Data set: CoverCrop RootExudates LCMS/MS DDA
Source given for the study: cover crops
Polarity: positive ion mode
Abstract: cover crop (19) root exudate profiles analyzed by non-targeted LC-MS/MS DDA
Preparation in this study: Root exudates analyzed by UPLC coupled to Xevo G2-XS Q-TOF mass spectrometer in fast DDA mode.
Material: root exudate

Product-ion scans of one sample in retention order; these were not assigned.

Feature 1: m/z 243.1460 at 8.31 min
67.060 = 95, 81.070 = 153, 81.077 = 84, 95.087 = 157, 95.095 = 119, 109.105 = 159, 117.082 = 204, 141.070 = 104, 144.084 = 212, 145.065 = 125, 162.092 = 999, 162.105 = 180, 169.107 = 66, 201.112 = 123

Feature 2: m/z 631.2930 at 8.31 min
133.092 = 363, 207.060 = 434, 207.070 = 948, 221.161 = 414, 265.107 = 999, 310.204 = 969, 329.026 = 515, 365.126 = 393, 430.239 = 373, 453.098 = 353, 524.854 = 434, 550.269 = 615, 573.314 = 565, 609.754 = 393

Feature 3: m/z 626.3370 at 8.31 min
147.073 = 843, 179.111 = 519, 191.153 = 532, 192.109 = 999, 207.066 = 543, 225.121 = 610, 253.198 = 649, 416.189 = 792, 429.215 = 584, 438.139 = 519, 556.801 = 675, 569.165 = 584, 579.274 = 700, 605.316 = 870

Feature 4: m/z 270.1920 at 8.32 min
143.087 = 192, 185.123 = 999, 198.133 = 607, 199.133 = 610, 199.148 = 204, 213.127 = 197, 213.151 = 175, 213.163 = 181, 223.145 = 146, 225.169 = 193, 227.166 = 158, 241.173 = 160, 252.171 = 295, 252.182 = 236

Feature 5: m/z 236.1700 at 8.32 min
93.072 = 388, 95.088 = 355, 112.115 = 421, 133.920 = 421, 147.120 = 314, 166.128 = 405, 168.069 = 314, 207.080 = 669, 207.092 = 380, 208.121 = 429, 219.088 = 487, 221.108 = 941, 221.125 = 999, 222.101 = 691

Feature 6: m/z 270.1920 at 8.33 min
112.113 = 190, 133.105 = 184, 139.080 = 178, 184.110 = 172, 185.122 = 999, 198.121 = 460, 198.134 = 896, 199.146 = 167, 211.110 = 184, 212.143 = 274, 213.155 = 187, 237.150 = 161, 241.190 = 430, 252.177 = 529

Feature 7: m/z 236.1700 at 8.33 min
81.041 = 234, 93.069 = 279, 105.074 = 117, 113.113 = 114, 140.110 = 106, 149.061 = 153, 153.069 = 99, 161.100 = 142, 193.110 = 99, 194.075 = 160, 221.120 = 999, 221.134 = 220, 222.102 = 167, 222.121 = 259

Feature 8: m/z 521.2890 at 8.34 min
195.108 = 381, 233.112 = 744, 251.150 = 390, 268.106 = 441, 333.210 = 347, 365.253 = 476, 377.226 = 372, 413.364 = 338, 414.338 = 320, 441.339 = 467, 481.263 = 511, 481.295 = 999, 494.192 = 381, 504.357 = 528

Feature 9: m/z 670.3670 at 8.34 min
103.039 = 355, 103.047 = 366, 105.068 = 530, 175.095 = 214, 235.131 = 465, 236.128 = 246, 265.146 = 262, 269.155 = 816, 295.185 = 246, 543.889 = 446, 547.224 = 219, 563.297 = 433, 625.324 = 223, 670.359 = 999

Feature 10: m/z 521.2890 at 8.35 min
97.075 = 654, 225.139 = 447, 244.213 = 488, 265.112 = 436, 307.796 = 478, 320.070 = 654, 323.192 = 478, 333.253 = 488, 348.284 = 581, 353.239 = 467, 378.164 = 457, 476.258 = 509, 480.286 = 467, 481.297 = 999

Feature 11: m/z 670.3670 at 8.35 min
89.061 = 66, 103.039 = 133, 210.118 = 69, 225.131 = 85, 269.166 = 78, 270.159 = 110, 313.183 = 78, 362.144 = 77, 367.217 = 86, 415.048 = 77, 445.268 = 78, 570.813 = 78, 662.366 = 71, 670.373 = 999

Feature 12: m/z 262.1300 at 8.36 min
106.068 = 873, 126.100 = 359, 163.137 = 632, 179.088 = 522, 191.092 = 465, 191.168 = 653, 220.126 = 587, 246.129 = 677, 246.143 = 375, 247.067 = 661, 247.133 = 999, 247.143 = 386, 258.194 = 946, 262.126 = 506

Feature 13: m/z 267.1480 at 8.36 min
81.072 = 740, 93.071 = 706, 105.069 = 671, 109.109 = 701, 123.115 = 718, 128.045 = 625, 135.130 = 999, 147.121 = 729, 177.161 = 602, 186.102 = 637, 193.097 = 602, 196.110 = 913, 196.122 = 683, 217.198 = 813

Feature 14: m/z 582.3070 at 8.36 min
103.042 = 999, 105.069 = 518, 121.061 = 427, 121.069 = 380, 147.075 = 645, 165.091 = 395, 177.121 = 366, 191.091 = 398, 223.110 = 556, 269.155 = 802, 289.031 = 360, 329.180 = 461, 504.358 = 328, 518.332 = 322

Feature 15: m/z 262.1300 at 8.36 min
93.071 = 581, 105.068 = 377, 115.058 = 999, 135.108 = 489, 163.139 = 398, 175.079 = 316, 184.100 = 367, 215.166 = 306, 219.117 = 520, 232.115 = 632, 232.129 = 351, 246.129 = 601, 247.055 = 591, 247.134 = 519

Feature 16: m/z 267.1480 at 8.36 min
105.070 = 404, 107.087 = 377, 121.114 = 295, 135.120 = 408, 141.066 = 252, 191.186 = 386, 196.111 = 356, 198.094 = 274, 207.092 = 307, 210.132 = 502, 211.122 = 252, 217.199 = 278, 224.146 = 999, 252.109 = 382

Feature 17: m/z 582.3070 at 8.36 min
89.065 = 587, 103.039 = 999, 131.071 = 870, 165.090 = 577, 165.097 = 479, 209.116 = 499, 225.136 = 606, 242.085 = 509, 246.175 = 450, 252.161 = 538, 277.177 = 509, 523.385 = 596, 538.354 = 567, 565.305 = 851

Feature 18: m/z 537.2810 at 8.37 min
133.091 = 398, 186.058 = 336, 188.115 = 530, 211.114 = 408, 223.137 = 999, 264.133 = 448, 305.160 = 428, 308.175 = 347, 310.165 = 815, 473.313 = 540, 496.277 = 591, 497.224 = 993, 497.276 = 398, 519.277 = 418

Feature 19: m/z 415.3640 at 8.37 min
109.103 = 47, 120.102 = 39, 149.067 = 33, 157.115 = 43, 203.133 = 47, 229.091 = 38, 245.103 = 33, 259.149 = 42, 282.287 = 47, 296.296 = 999, 297.303 = 89, 305.258 = 42, 316.234 = 36, 367.120 = 39

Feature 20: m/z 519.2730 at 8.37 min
77.041 = 341, 208.112 = 433, 211.119 = 443, 227.133 = 332, 231.141 = 313, 245.122 = 452, 267.180 = 581, 285.202 = 360, 361.211 = 609, 378.266 = 544, 379.202 = 341, 436.804 = 424, 459.247 = 415, 519.268 = 999

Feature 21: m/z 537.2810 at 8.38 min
137.099 = 71, 223.158 = 129, 229.119 = 90, 296.219 = 101, 309.143 = 105, 349.213 = 129, 478.248 = 94, 496.227 = 90, 497.269 = 116, 497.734 = 92, 519.298 = 74, 519.320 = 90, 520.335 = 135, 537.279 = 999

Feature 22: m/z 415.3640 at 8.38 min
147.118 = 53, 151.119 = 62, 187.116 = 97, 205.127 = 58, 263.164 = 134, 281.151 = 74, 296.298 = 999, 297.299 = 199, 315.716 = 281, 330.224 = 95, 334.862 = 95, 379.211 = 75, 384.250 = 69, 398.272 = 71

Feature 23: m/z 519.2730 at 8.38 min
222.171 = 368, 308.174 = 388, 345.198 = 368, 373.137 = 358, 379.149 = 358, 392.328 = 567, 413.194 = 358, 438.208 = 567, 438.261 = 408, 438.314 = 398, 459.231 = 378, 478.203 = 428, 479.323 = 825, 519.267 = 999

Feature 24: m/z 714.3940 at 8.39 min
103.038 = 999, 105.072 = 584, 133.085 = 910, 147.067 = 805, 191.091 = 468, 225.135 = 568, 235.128 = 990, 269.150 = 566, 269.171 = 663, 295.163 = 688, 295.175 = 607, 446.285 = 477, 496.480 = 504, 697.389 = 645

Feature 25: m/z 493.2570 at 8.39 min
124.994 = 464, 262.974 = 999, 267.099 = 535, 281.174 = 816, 292.151 = 563, 293.169 = 605, 352.182 = 788, 352.198 = 521, 412.773 = 535, 439.179 = 662, 449.313 = 478, 475.267 = 507, 476.291 = 535, 482.268 = 464

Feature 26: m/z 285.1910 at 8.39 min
105.071 = 999, 129.076 = 876, 147.124 = 550, 158.115 = 539, 165.076 = 707, 183.115 = 494, 186.147 = 774, 189.106 = 427, 197.133 = 707, 201.137 = 485, 201.147 = 572, 227.138 = 527, 242.175 = 752, 253.119 = 460

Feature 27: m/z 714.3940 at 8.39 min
89.062 = 76, 103.039 = 351, 119.080 = 78, 131.073 = 75, 131.082 = 127, 147.067 = 130, 221.139 = 80, 269.158 = 421, 357.214 = 113, 401.237 = 85, 565.342 = 127, 672.323 = 73, 702.790 = 82, 714.399 = 999

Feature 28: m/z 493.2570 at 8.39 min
159.111 = 283, 198.145 = 341, 232.146 = 391, 239.143 = 316, 276.199 = 283, 300.070 = 366, 320.162 = 999, 321.252 = 275, 324.186 = 300, 356.220 = 496, 412.311 = 275, 425.313 = 308, 475.230 = 383, 476.345 = 366

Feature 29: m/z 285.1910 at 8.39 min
88.078 = 364, 119.086 = 999, 129.080 = 336, 159.114 = 383, 185.138 = 485, 189.130 = 513, 214.154 = 336, 215.173 = 308, 225.161 = 448, 241.184 = 383, 245.187 = 336, 268.047 = 401, 268.204 = 448, 285.191 = 728

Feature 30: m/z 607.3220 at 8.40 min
192.114 = 43, 281.200 = 68, 293.220 = 61, 339.116 = 43, 352.193 = 72, 373.189 = 73, 393.140 = 104, 402.351 = 50, 429.189 = 59, 455.259 = 55, 465.842 = 94, 468.108 = 49, 567.302 = 71, 607.317 = 999

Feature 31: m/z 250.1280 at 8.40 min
139.043 = 113, 145.069 = 84, 145.107 = 83, 194.096 = 83, 207.121 = 97, 208.113 = 145, 209.136 = 103, 220.117 = 228, 221.120 = 884, 222.135 = 285, 234.131 = 183, 235.136 = 999, 235.147 = 239, 236.138 = 89

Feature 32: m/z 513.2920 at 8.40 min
139.013 = 531, 148.123 = 506, 177.096 = 999, 199.160 = 455, 205.164 = 443, 211.126 = 417, 243.179 = 493, 244.134 = 443, 245.121 = 582, 342.150 = 480, 345.241 = 443, 357.233 = 645, 432.309 = 417, 473.246 = 455

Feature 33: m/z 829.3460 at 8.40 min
213.080 = 14, 229.104 = 14, 429.199 = 26, 467.196 = 35, 473.252 = 36, 521.708 = 14, 538.218 = 20, 541.309 = 14, 639.253 = 23, 663.469 = 15, 748.981 = 19, 785.394 = 17, 811.096 = 14, 829.349 = 999

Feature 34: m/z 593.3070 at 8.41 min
250.129 = 399, 317.099 = 364, 353.157 = 635, 360.340 = 411, 363.194 = 447, 371.693 = 376, 388.311 = 529, 421.182 = 388, 494.382 = 388, 495.008 = 435, 535.215 = 388, 547.361 = 999, 547.756 = 376, 552.255 = 435

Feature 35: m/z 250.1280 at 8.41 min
120.071 = 41, 131.088 = 42, 149.129 = 43, 153.092 = 55, 179.082 = 44, 206.099 = 56, 207.112 = 57, 208.115 = 71, 220.113 = 189, 221.122 = 999, 222.127 = 219, 222.137 = 64, 234.128 = 79, 235.137 = 606

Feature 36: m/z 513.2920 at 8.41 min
133.101 = 719, 167.080 = 736, 169.104 = 719, 206.166 = 579, 208.112 = 876, 218.988 = 701, 264.187 = 859, 387.277 = 613, 401.243 = 824, 429.174 = 999, 451.282 = 579, 453.213 = 666, 477.263 = 649, 495.260 = 824

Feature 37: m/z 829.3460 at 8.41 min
130.940 = 14, 171.047 = 13, 190.048 = 13, 271.173 = 13, 432.204 = 13, 468.191 = 16, 640.284 = 12, 657.287 = 13, 728.694 = 13, 743.332 = 20, 747.259 = 13, 767.393 = 50, 795.443 = 16, 829.349 = 999

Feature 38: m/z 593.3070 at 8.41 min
259.135 = 372, 260.168 = 404, 282.139 = 542, 325.101 = 351, 327.168 = 446, 383.131 = 372, 410.193 = 500, 435.198 = 436, 442.284 = 680, 540.290 = 776, 544.361 = 446, 552.202 = 510, 552.311 = 372, 575.322 = 999

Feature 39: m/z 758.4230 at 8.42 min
103.040 = 864, 105.070 = 959, 131.068 = 461, 133.092 = 968, 147.068 = 299, 147.085 = 296, 269.142 = 321, 269.161 = 999, 297.177 = 296, 313.180 = 524, 356.219 = 327, 357.216 = 327, 582.334 = 278, 639.399 = 376

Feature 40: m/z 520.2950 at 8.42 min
149.034 = 981, 226.085 = 414, 295.176 = 495, 301.149 = 513, 303.159 = 999, 322.150 = 432, 338.301 = 612, 338.316 = 612, 377.166 = 657, 389.263 = 468, 390.961 = 450, 435.145 = 801, 479.276 = 477, 488.780 = 522

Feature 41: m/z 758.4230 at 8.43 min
87.045 = 826, 103.038 = 937, 131.071 = 840, 133.089 = 718, 147.067 = 542, 175.098 = 477, 177.111 = 318, 191.096 = 999, 235.116 = 854, 269.148 = 457, 279.144 = 372, 295.171 = 358, 357.206 = 353, 741.417 = 584

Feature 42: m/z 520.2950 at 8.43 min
166.130 = 253, 181.160 = 275, 211.116 = 232, 220.152 = 359, 283.215 = 326, 329.257 = 326, 335.189 = 426, 337.165 = 292, 379.220 = 241, 441.348 = 243, 491.303 = 359, 493.835 = 258, 502.322 = 241, 520.287 = 999

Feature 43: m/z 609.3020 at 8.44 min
113.063 = 999, 120.083 = 219, 185.126 = 445, 310.153 = 219, 341.201 = 253, 359.214 = 226, 417.760 = 315, 418.139 = 335, 437.216 = 349, 461.319 = 233, 471.172 = 260, 510.298 = 287, 514.227 = 239, 574.337 = 219

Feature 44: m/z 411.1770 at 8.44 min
100.113 = 148, 115.060 = 130, 133.070 = 132, 147.119 = 354, 215.107 = 189, 219.142 = 145, 297.044 = 148, 330.230 = 150, 333.148 = 999, 333.167 = 147, 334.145 = 222, 334.168 = 212, 371.110 = 214, 396.202 = 227

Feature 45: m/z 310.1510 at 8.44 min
99.045 = 21, 109.108 = 22, 137.131 = 23, 206.114 = 22, 226.092 = 92, 227.095 = 999, 228.093 = 66, 228.103 = 67, 235.138 = 20, 269.189 = 32, 277.156 = 24, 295.170 = 27

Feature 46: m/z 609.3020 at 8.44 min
111.091 = 709, 114.095 = 644, 149.032 = 629, 208.067 = 580, 287.164 = 580, 303.241 = 967, 397.317 = 999, 407.297 = 677, 429.128 = 596, 515.337 = 596, 527.260 = 629, 567.370 = 612, 573.383 = 741, 592.797 = 838

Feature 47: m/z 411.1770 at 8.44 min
105.074 = 190, 106.069 = 130, 139.041 = 130, 234.190 = 365, 235.168 = 181, 252.203 = 133, 299.104 = 207, 312.168 = 204, 333.146 = 999, 333.156 = 519, 334.148 = 442, 355.153 = 410, 356.158 = 299, 371.115 = 229

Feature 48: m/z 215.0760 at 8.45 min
77.034 = 23, 91.057 = 47, 111.854 = 24, 127.054 = 22, 128.067 = 34, 131.088 = 38, 133.928 = 51, 172.089 = 54, 175.053 = 22, 185.064 = 407, 187.114 = 38, 197.093 = 34, 200.085 = 999, 201.087 = 142

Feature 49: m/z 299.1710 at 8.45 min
95.095 = 289, 120.040 = 244, 186.102 = 230, 186.132 = 259, 195.123 = 780, 209.127 = 364, 211.109 = 248, 213.126 = 999, 213.141 = 287, 221.054 = 406, 239.141 = 347, 263.173 = 235, 281.203 = 298, 299.173 = 357

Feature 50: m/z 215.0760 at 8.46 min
92.949 = 104, 117.068 = 118, 128.060 = 104, 131.084 = 171, 133.074 = 129, 169.100 = 129, 171.080 = 104, 179.091 = 102, 185.060 = 694, 200.081 = 999, 200.095 = 283, 201.084 = 174, 201.095 = 188, 205.799 = 112

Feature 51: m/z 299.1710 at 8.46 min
119.085 = 200, 133.104 = 172, 180.096 = 114, 195.128 = 121, 199.158 = 139, 201.092 = 119, 209.132 = 256, 211.113 = 281, 213.130 = 999, 214.129 = 142, 215.117 = 231, 227.145 = 160, 256.205 = 127, 299.168 = 124

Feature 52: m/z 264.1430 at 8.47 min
119.092 = 187, 121.106 = 159, 149.025 = 339, 181.093 = 591, 183.061 = 167, 193.100 = 135, 194.098 = 197, 194.107 = 147, 195.107 = 999, 207.107 = 186, 222.123 = 199, 234.129 = 264, 249.156 = 117, 250.131 = 192

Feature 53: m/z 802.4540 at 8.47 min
103.041 = 999, 131.072 = 405, 133.084 = 267, 169.090 = 322, 177.112 = 281, 251.150 = 329, 279.142 = 418, 367.198 = 274, 415.183 = 596, 422.304 = 343, 624.344 = 315, 678.932 = 398, 778.392 = 281, 785.437 = 404

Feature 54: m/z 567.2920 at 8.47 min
107.092 = 954, 133.091 = 999, 203.157 = 621, 215.107 = 939, 311.185 = 575, 340.112 = 621, 414.212 = 606, 463.412 = 651, 464.697 = 575, 505.353 = 560, 527.253 = 575, 527.302 = 803, 541.894 = 923, 549.313 = 788

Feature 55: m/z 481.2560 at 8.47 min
79.058 = 813, 174.054 = 627, 180.094 = 677, 220.190 = 762, 230.139 = 965, 296.146 = 999, 381.138 = 677, 406.212 = 627, 413.240 = 661, 421.251 = 643, 440.264 = 627, 449.253 = 932, 450.252 = 813, 463.293 = 932

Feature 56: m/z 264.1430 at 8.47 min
149.027 = 489, 173.055 = 249, 181.088 = 460, 181.097 = 329, 182.100 = 327, 194.099 = 999, 195.099 = 281, 196.108 = 429, 207.107 = 361, 222.132 = 590, 235.134 = 649, 236.140 = 288, 249.151 = 599, 250.135 = 653

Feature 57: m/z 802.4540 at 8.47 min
103.039 = 209, 105.066 = 152, 232.136 = 157, 269.148 = 136, 314.193 = 171, 367.193 = 108, 491.240 = 116, 497.333 = 119, 555.386 = 97, 556.203 = 119, 574.125 = 97, 719.330 = 141, 728.393 = 94, 802.458 = 999

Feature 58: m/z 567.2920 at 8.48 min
112.118 = 556, 182.098 = 556, 189.170 = 569, 263.131 = 519, 266.155 = 999, 304.204 = 519, 351.165 = 556, 403.169 = 506, 434.259 = 759, 458.309 = 696, 504.350 = 519, 511.101 = 797, 526.350 = 556, 559.890 = 544

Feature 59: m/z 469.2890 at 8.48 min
136.923 = 50, 243.082 = 52, 253.139 = 45, 259.117 = 999, 260.119 = 67, 296.161 = 49, 305.112 = 122, 308.666 = 41, 321.231 = 44, 352.267 = 49, 365.263 = 51, 367.208 = 71, 385.235 = 44, 429.188 = 168

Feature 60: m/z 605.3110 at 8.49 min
85.107 = 181, 209.013 = 147, 213.138 = 245, 277.108 = 157, 283.174 = 264, 309.203 = 541, 319.123 = 323, 337.158 = 147, 337.198 = 198, 396.795 = 166, 525.384 = 171, 587.326 = 171, 597.301 = 157, 605.305 = 999

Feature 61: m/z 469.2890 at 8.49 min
93.069 = 119, 119.090 = 90, 171.064 = 112, 174.088 = 88, 235.175 = 93, 259.117 = 999, 259.128 = 495, 264.157 = 90, 305.110 = 542, 305.120 = 207, 341.857 = 115, 429.188 = 836, 452.299 = 90, 469.283 = 191

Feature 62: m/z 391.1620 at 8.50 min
111.089 = 758, 172.143 = 481, 181.056 = 698, 194.067 = 469, 209.059 = 481, 249.084 = 674, 271.132 = 409, 331.265 = 494, 335.118 = 999, 335.135 = 805, 348.272 = 421, 351.161 = 542, 368.710 = 554, 373.261 = 866

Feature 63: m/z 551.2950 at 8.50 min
203.108 = 408, 204.066 = 397, 219.170 = 365, 266.259 = 365, 282.165 = 655, 306.163 = 408, 346.240 = 355, 393.225 = 355, 451.167 = 387, 457.271 = 999, 508.344 = 569, 520.274 = 462, 533.327 = 419, 534.332 = 408

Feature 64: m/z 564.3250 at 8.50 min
89.069 = 116, 192.106 = 92, 220.191 = 102, 237.041 = 69, 295.154 = 161, 356.178 = 71, 381.269 = 75, 399.261 = 65, 421.255 = 139, 441.353 = 63, 470.228 = 65, 487.319 = 73, 523.286 = 96, 564.327 = 999

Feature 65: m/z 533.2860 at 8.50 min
109.103 = 411, 151.041 = 353, 181.113 = 421, 205.123 = 784, 245.197 = 382, 264.168 = 999, 283.144 = 382, 305.169 = 490, 309.188 = 538, 385.301 = 411, 413.320 = 441, 487.295 = 323, 487.315 = 353, 491.315 = 402

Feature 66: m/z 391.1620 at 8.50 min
137.140 = 364, 201.053 = 351, 211.186 = 378, 264.233 = 769, 272.263 = 364, 274.186 = 337, 333.091 = 432, 335.130 = 999, 349.255 = 364, 350.168 = 742, 351.159 = 500, 355.190 = 567, 373.280 = 405, 374.235 = 536

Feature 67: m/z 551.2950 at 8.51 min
227.096 = 155, 265.193 = 139, 266.109 = 159, 301.127 = 159, 387.222 = 135, 389.242 = 135, 391.198 = 147, 395.719 = 155, 433.315 = 187, 505.346 = 147, 511.266 = 222, 533.335 = 155, 542.796 = 167, 551.289 = 999

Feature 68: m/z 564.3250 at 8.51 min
270.104 = 480, 271.142 = 546, 275.161 = 573, 277.150 = 480, 337.212 = 999, 340.205 = 573, 350.680 = 520, 362.151 = 546, 388.241 = 480, 425.357 = 533, 465.339 = 506, 469.310 = 559, 517.291 = 506, 529.349 = 506

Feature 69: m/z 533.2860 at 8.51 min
149.036 = 704, 189.165 = 819, 219.178 = 770, 263.131 = 754, 282.169 = 622, 317.229 = 671, 394.196 = 704, 405.228 = 737, 471.308 = 933, 486.271 = 917, 493.315 = 671, 515.287 = 655, 515.329 = 999, 516.286 = 720

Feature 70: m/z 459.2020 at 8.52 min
133.105 = 440, 211.124 = 999, 213.175 = 370, 217.200 = 540, 223.155 = 650, 244.128 = 430, 297.056 = 430, 332.180 = 390, 337.122 = 609, 361.203 = 370, 381.128 = 380, 403.184 = 659, 431.336 = 540, 442.348 = 479

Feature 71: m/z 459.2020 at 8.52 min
137.063 = 429, 149.142 = 408, 178.087 = 462, 218.124 = 451, 290.841 = 591, 311.241 = 569, 313.209 = 451, 333.072 = 559, 337.117 = 999, 346.244 = 472, 419.242 = 655, 424.223 = 773, 430.232 = 397, 443.200 = 397

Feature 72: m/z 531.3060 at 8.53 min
95.093 = 75, 202.934 = 73, 262.192 = 84, 285.172 = 67, 336.253 = 88, 369.258 = 65, 415.283 = 86, 432.233 = 141, 449.343 = 84, 471.316 = 102, 492.229 = 65, 513.328 = 999, 514.319 = 781, 531.302 = 624

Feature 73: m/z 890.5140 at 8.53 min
103.038 = 149, 147.065 = 242, 265.116 = 192, 277.164 = 184, 499.286 = 227, 543.333 = 246, 594.307 = 317, 664.755 = 160, 688.696 = 160, 791.912 = 317, 844.361 = 156, 872.337 = 168, 873.482 = 278, 890.526 = 999

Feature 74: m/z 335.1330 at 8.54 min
95.088 = 740, 105.041 = 481, 119.090 = 703, 135.088 = 536, 135.119 = 850, 144.085 = 518, 149.141 = 999, 161.128 = 740, 163.076 = 610, 202.156 = 555, 231.178 = 518, 264.187 = 684, 285.124 = 832, 317.206 = 500

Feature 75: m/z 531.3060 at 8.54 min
155.078 = 208, 175.115 = 158, 190.102 = 165, 201.883 = 149, 321.138 = 202, 431.086 = 118, 433.247 = 174, 441.164 = 124, 443.217 = 137, 470.305 = 152, 471.307 = 131, 474.295 = 261, 481.206 = 121, 513.321 = 999

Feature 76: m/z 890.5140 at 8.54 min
105.072 = 363, 165.098 = 227, 235.122 = 266, 311.172 = 201, 607.626 = 194, 622.531 = 188, 702.017 = 382, 735.392 = 227, 774.924 = 188, 796.812 = 512, 850.414 = 194, 870.016 = 421, 876.450 = 285, 890.515 = 999

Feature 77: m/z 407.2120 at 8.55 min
105.042 = 241, 119.088 = 212, 121.072 = 148, 175.115 = 217, 181.103 = 222, 223.168 = 202, 253.147 = 251, 263.142 = 207, 283.126 = 241, 309.188 = 283, 314.183 = 202, 361.191 = 197, 366.192 = 340, 367.192 = 999

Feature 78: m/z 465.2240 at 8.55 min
85.093 = 468, 119.090 = 658, 133.089 = 443, 136.087 = 430, 210.091 = 974, 222.159 = 481, 282.285 = 599, 283.292 = 999, 305.181 = 506, 325.166 = 531, 405.254 = 544, 407.238 = 797, 425.197 = 684, 429.274 = 633

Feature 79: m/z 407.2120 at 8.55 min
100.113 = 664, 121.107 = 688, 123.040 = 543, 139.043 = 797, 153.098 = 881, 170.035 = 628, 171.119 = 592, 226.162 = 471, 338.271 = 447, 360.236 = 531, 367.177 = 725, 367.194 = 999, 375.210 = 447, 390.305 = 531

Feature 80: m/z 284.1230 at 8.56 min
143.096 = 718, 157.104 = 554, 178.102 = 565, 181.102 = 939, 185.120 = 999, 187.119 = 803, 194.118 = 520, 201.058 = 475, 213.159 = 837, 215.118 = 475, 228.104 = 554, 240.167 = 814, 240.180 = 554, 256.156 = 588

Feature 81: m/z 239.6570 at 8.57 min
74.060 = 25, 88.076 = 277, 102.092 = 230, 116.108 = 72, 130.123 = 28, 200.201 = 999

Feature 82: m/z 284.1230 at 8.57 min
67.058 = 367, 155.083 = 377, 161.137 = 283, 185.095 = 396, 199.142 = 330, 207.108 = 311, 211.110 = 462, 214.161 = 716, 227.173 = 999, 240.167 = 462, 241.190 = 632, 254.098 = 283, 266.192 = 660, 267.200 = 488

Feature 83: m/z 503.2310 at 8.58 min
105.069 = 206, 167.113 = 278, 189.099 = 248, 271.128 = 299, 303.161 = 999, 303.175 = 298, 331.152 = 364, 334.215 = 299, 335.189 = 450, 363.179 = 867, 363.196 = 385, 394.314 = 224, 471.747 = 238, 474.245 = 486

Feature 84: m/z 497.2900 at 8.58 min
105.071 = 913, 210.094 = 308, 210.102 = 444, 223.095 = 425, 237.176 = 316, 258.159 = 366, 359.262 = 306, 421.377 = 999, 456.251 = 307, 457.339 = 921, 479.235 = 289, 479.293 = 560, 480.257 = 289, 481.532 = 361

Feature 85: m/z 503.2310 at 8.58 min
146.100 = 488, 173.137 = 396, 271.144 = 307, 275.167 = 438, 303.163 = 999, 303.173 = 349, 331.157 = 678, 335.197 = 509, 363.177 = 271, 363.186 = 788, 456.284 = 253, 474.256 = 303, 474.746 = 282, 475.262 = 253

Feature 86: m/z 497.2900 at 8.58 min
101.022 = 202, 105.070 = 335, 110.038 = 215, 173.101 = 189, 173.129 = 198, 223.094 = 279, 229.171 = 181, 324.225 = 327, 388.281 = 245, 421.366 = 215, 458.226 = 181, 479.314 = 834, 480.331 = 328, 497.293 = 999

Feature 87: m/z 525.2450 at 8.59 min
123.122 = 581, 195.097 = 387, 257.078 = 500, 300.319 = 591, 336.993 = 510, 346.161 = 459, 406.178 = 662, 421.266 = 479, 449.215 = 520, 451.210 = 479, 485.334 = 571, 496.270 = 999, 497.269 = 724, 517.738 = 693

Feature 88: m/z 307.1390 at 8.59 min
81.076 = 397, 95.091 = 765, 121.099 = 451, 135.120 = 397, 149.097 = 462, 149.132 = 870, 161.131 = 698, 163.152 = 634, 177.124 = 387, 179.155 = 999, 239.031 = 634, 250.159 = 462, 266.219 = 440, 267.211 = 440

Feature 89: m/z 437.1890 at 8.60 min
81.079 = 517, 127.078 = 505, 220.145 = 541, 229.187 = 999, 235.131 = 493, 258.123 = 517, 281.152 = 565, 283.156 = 722, 287.698 = 638, 325.188 = 554, 337.119 = 541, 355.124 = 530, 367.095 = 541, 396.296 = 602

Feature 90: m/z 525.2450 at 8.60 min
191.091 = 557, 205.172 = 539, 252.126 = 468, 389.673 = 521, 420.206 = 433, 434.322 = 424, 443.286 = 468, 444.769 = 433, 465.210 = 468, 469.274 = 999, 484.314 = 415, 496.252 = 928, 496.267 = 901, 496.773 = 910

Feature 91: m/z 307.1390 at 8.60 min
107.086 = 786, 119.085 = 864, 133.097 = 617, 133.105 = 590, 149.135 = 641, 159.120 = 444, 161.130 = 469, 161.138 = 670, 228.180 = 999, 236.125 = 678, 236.138 = 567, 245.235 = 544, 289.155 = 493, 289.256 = 506
